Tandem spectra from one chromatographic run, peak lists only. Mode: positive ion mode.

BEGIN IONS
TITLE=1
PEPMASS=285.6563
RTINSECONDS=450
130.999 48
136.942 43
158.039 40
184.070 46
228.973 41
240.267 39
258.045 100
266.043 60
266.283 72
277.154 58
END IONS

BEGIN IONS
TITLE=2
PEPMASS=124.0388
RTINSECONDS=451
93.984 12
124.038 100
END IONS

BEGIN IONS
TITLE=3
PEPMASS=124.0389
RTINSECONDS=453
80.050 6
124.039 100
END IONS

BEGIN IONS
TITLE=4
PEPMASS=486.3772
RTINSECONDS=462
85.028 7
104.107 17
178.011 8
184.072 10
313.273 20
315.262 7
316.293 8
483.360 29
484.362 13
486.375 100
END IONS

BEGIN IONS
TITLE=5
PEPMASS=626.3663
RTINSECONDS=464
133.087 10
142.031 10
163.111 12
226.166 11
286.064 100
292.301 42
438.370 10
534.324 26
624.379 17
626.368 81
END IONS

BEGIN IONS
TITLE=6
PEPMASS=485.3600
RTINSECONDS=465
104.106 13
155.009 5
184.071 11
313.272 100
314.272 16
449.268 8
467.277 9
482.360 35
483.360 17
485.354 14
END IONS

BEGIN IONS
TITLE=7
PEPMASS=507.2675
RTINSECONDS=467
109.100 6
176.991 18
184.071 21
195.000 16
313.271 27
335.218 6
365.304 9
504.337 7
505.345 11
507.268 100
END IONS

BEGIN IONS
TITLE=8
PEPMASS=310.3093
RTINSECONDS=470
81.069 13
97.101 10
114.092 10
127.052 10
143.106 9
245.102 9
245.233 12
294.240 9
300.153 8
310.313 100
END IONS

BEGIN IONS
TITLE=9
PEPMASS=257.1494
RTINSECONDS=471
111.118 11
136.932 18
172.044 11
172.946 7
212.101 9
236.042 6
239.157 12
257.151 100
END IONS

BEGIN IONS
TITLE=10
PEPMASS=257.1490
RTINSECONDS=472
149.132 12
154.940 10
160.127 13
169.156 9
172.957 13
181.061 11
196.099 12
198.969 15
234.098 9
257.147 100
END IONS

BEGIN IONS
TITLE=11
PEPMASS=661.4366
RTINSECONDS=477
155.010 4
183.150 5
229.154 100
230.159 12
258.097 3
339.289 14
389.183 9
661.432 39
END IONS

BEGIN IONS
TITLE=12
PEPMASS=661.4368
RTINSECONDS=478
183.146 4
224.101 3
229.154 100
230.155 8
258.090 3
339.286 15
661.435 28
END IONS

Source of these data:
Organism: Mus musculus
Mass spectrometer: maXis
Health: FVB, NASH driven HCC
Material: feces
Strain: C57Bl/6
Treatment: high-fat diet
Extract: ethanol-water (9:1)
Time: 5 months
Method: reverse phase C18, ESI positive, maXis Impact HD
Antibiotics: none
Title: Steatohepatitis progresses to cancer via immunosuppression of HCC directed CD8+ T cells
